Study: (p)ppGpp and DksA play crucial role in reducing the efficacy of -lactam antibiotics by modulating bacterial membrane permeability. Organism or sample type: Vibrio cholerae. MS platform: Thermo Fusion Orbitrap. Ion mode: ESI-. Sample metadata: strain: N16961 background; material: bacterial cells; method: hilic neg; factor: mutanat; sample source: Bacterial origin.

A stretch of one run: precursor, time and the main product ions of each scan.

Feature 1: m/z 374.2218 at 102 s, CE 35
59.004 28
59.013 67
67.087 25
86.056 28
164.057 55
168.860 29
175.888 30
232.109 38
255.033 31
347.168 30
374.221 100

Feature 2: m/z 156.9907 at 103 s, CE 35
59.014 100

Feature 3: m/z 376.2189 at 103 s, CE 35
57.979 55
81.081 65
82.882 60
96.911 64
291.960 71
296.022 57
376.218 100

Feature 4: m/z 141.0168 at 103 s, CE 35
59.013 100

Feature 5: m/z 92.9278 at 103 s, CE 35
54.897 31
65.014 45
66.267 30
81.256 30
84.229 33
86.435 29
92.928 100

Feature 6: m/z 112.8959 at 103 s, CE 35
54.974 42
68.995 100
109.005 51
110.984 42

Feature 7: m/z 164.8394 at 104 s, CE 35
72.020 25
84.084 21
121.029 71
164.837 100

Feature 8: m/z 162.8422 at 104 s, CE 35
131.151 8
138.070 8
138.939 9
147.938 8
149.971 12
149.990 8
150.009 10
150.058 8
162.838 100

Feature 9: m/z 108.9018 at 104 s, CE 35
63.931 17
65.412 16
83.033 14
89.528 14
96.817 17
108.902 100

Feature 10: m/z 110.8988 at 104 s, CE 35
60.044 20
61.003 17
92.967 19
110.899 100

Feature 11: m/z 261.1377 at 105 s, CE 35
65.999 16
76.008 14
79.060 13
108.901 45
110.899 100
112.896 30
150.958 15
190.110 14
240.819 16
242.889 16
250.259 14

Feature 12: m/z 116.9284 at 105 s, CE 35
59.013 21
75.008 12
99.925 100
116.928 79

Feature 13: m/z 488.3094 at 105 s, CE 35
143.025 20
252.053 21
319.108 21
419.046 17
431.961 19
464.041 16
464.086 18
488.309 100

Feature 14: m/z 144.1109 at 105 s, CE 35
51.041 36
131.928 41
144.111 100

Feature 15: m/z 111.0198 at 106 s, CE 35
81.116 5
111.020 100

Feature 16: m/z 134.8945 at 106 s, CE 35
59.013 6
87.940 2
99.925 42
134.894 100

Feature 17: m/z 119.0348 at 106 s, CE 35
59.014 100

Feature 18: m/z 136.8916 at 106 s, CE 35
93.034 30
93.045 40
93.923 7
99.925 34
136.891 100

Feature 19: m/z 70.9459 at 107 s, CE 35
50.605 89
52.176 88
52.205 100
52.990 94
54.560 93
54.973 89
55.281 100
56.287 81
59.393 85
60.192 83
60.579 84
63.907 89
64.052 81
65.046 93
65.186 84
65.815 95
66.417 86
67.558 90

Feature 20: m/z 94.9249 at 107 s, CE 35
54.102 10
62.303 12
62.687 10
63.476 11
63.808 11
79.957 100
94.924 25

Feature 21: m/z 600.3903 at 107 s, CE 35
51.696 9
54.421 9
61.011 10
63.318 10
65.717 8
66.230 10
67.560 10
101.598 11
120.779 10
215.016 9
276.437 9
600.388 100

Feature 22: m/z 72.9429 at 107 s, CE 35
69.333 100

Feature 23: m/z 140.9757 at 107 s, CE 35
59.013 100

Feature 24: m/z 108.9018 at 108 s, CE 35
55.149 14
56.529 16
58.662 14
70.274 15
84.284 14
91.317 15
108.902 100

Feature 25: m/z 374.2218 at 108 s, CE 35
52.899 65
59.013 98
85.868 57
118.060 62
374.220 100

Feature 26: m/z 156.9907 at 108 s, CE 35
59.014 100

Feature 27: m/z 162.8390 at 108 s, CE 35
59.940 11
79.095 11
121.036 13
162.838 100

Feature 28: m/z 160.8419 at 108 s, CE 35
58.006 11
71.013 35
99.008 42
104.013 11
160.842 100

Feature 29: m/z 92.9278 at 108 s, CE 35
51.260 39
51.837 44
59.476 44
65.014 54
78.565 35
81.584 42
92.927 100

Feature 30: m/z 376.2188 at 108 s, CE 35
52.015 81
52.584 80
53.310 88
54.246 86
58.699 73
60.240 76
60.691 100
60.809 79
60.851 82
66.599 80
89.824 80
105.143 91
114.368 80
154.661 84
155.615 85
187.593 99
308.504 92
357.268 99
